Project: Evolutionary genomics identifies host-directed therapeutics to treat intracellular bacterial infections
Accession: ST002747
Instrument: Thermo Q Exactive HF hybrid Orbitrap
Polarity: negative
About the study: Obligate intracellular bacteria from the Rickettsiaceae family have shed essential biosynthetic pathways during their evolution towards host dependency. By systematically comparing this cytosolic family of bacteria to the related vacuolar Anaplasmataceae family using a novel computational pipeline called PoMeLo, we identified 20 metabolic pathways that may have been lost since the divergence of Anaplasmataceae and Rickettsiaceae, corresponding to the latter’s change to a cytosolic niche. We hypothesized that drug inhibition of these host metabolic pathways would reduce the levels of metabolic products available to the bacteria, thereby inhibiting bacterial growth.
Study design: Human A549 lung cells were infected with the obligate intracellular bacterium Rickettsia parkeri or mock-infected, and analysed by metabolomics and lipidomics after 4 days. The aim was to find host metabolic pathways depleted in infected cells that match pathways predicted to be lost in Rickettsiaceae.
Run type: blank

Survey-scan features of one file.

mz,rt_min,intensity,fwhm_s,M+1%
307.0022,2.97,8.3e4,36,-
324.0104,2.97,7.2e4,16,-
183.1005,2.97,6.9e4,7,-
170.9874,2.97,6.0e4,17,-
131.0191,2.97,5.7e4,4,-
127.0400,2.97,5.1e4,60,-
184.1302,2.97,5.1e4,4,-
317.0063,2.97,5.0e4,5,-
339.0083,2.98,8.2e4,15,-
349.0127,2.98,5.8e4,30,-
315.0277,2.98,4.8e4,5,-
334.9967,2.98,4.6e4,5,-
130.9925,3.00,2.4e5,49,-
269.0941,3.00,9.6e4,11,-
373.0106,3.01,1.1e5,50,-
433.0118,3.01,4.8e4,8,-
238.0882,3.01,2.6e5,9,14
151.0197,3.01,9.9e4,43,-
173.9261,3.02,1.7e5,72,-
210.9898,3.02,9.3e4,21,-
149.0298,3.02,6.8e4,5,-
320.9983,3.02,5.6e4,40,-
214.0708,3.03,5.9e4,3,-
124.9817,3.03,6.4e4,41,-
164.9839,3.04,1.3e5,26,-
152.1167,3.04,5.5e4,11,-
134.0142,3.05,2.8e5,16,-
150.0233,3.05,8.1e4,48,-
251.0160,3.05,5.4e4,34,-
187.0612,3.05,5.3e4,16,-
149.0296,3.05,4.9e4,2,-
353.0242,3.05,4.9e4,14,-
104.9979,3.06,4.7e4,8,-
238.9122,3.08,1.0e5,18,-
163.9876,3.08,6.4e4,15,-
149.0299,3.09,4.6e4,4,-
221.8517,3.09,7.1e4,16,-
122.0839,3.09,6.9e4,14,-
163.8974,3.10,5.6e4,19,-
223.8488,3.10,5.6e4,15,-
167.8367,3.10,5.0e4,34,-
250.0740,3.11,6.7e4,41,-
136.9913,3.11,9.3e4,26,-
138.9875,3.12,2.2e5,28,-
91.0197,3.13,1.9e5,4,-
228.8837,3.13,6.6e4,18,-
184.9930,3.15,8.7e4,19,-
137.9911,3.15,6.1e4,27,-
140.9861,3.17,2.1e5,33,-
152.0022,3.18,3.3e5,23,-
148.0615,3.19,6.5e4,16,-
336.8592,3.19,5.4e4,21,-
94.9950,3.21,3.7e5,82,-
258.9158,3.22,5.9e4,19,-
104.0209,3.23,5.9e5,1,-
136.9097,3.23,7.3e4,19,-
205.8397,3.25,8.3e4,21,-
180.8996,3.25,1.8e5,19,-
207.9186,3.26,9.3e4,22,-
182.8965,3.26,6.4e4,20,-
180.9892,3.26,6.3e4,6,-
240.9109,3.29,1.1e5,22,-
143.0349,3.30,1.5e5,16,-
102.0497,3.30,9.7e4,2,-
120.0374,3.31,6.1e4,2,-
91.0193,3.31,1.9e5,4,-
120.0549,3.31,5.6e4,3,-
112.9631,3.34,7.5e4,12,-
174.9641,3.34,1.1e5,33,-
176.9609,3.34,4.7e4,17,-
120.0833,3.35,1.7e5,2,-
331.0238,3.36,7.5e4,9,-
102.0276,3.37,5.4e4,10,-
282.8990,3.37,1.8e5,8,-
201.8020,3.37,1.2e5,9,-
255.9619,3.37,1.2e5,9,-
118.0478,3.37,1.0e5,8,-
263.8524,3.37,7.6e4,18,-
222.8299,3.37,5.1e4,14,-
286.9962,3.37,4.8e4,15,-
100.0373,3.38,3.4e5,9,-
219.9852,3.38,2.8e5,10,-
280.9020,3.38,1.8e5,8,-
341.0529,3.38,1.4e5,7,-
245.9331,3.38,1.3e5,11,-
209.9564,3.38,1.2e5,10,-
260.0553,3.38,1.0e5,9,-
132.0156,3.38,1.0e5,5,-
129.0192,3.38,8.2e4,20,-
238.9597,3.38,6.0e4,8,-
153.8685,3.38,5.4e4,9,-
193.8155,3.38,5.3e4,8,-
284.8961,3.38,4.7e4,9,-
199.8050,3.39,5.3e5,29,-
188.0478,3.39,3.0e5,10,-
102.0498,3.39,2.8e5,10,-
247.9301,3.39,9.2e4,9,-
205.0380,3.39,7.7e4,10,-
76.0706,3.39,5.7e4,8,-
226.0850,3.39,4.9e4,9,-
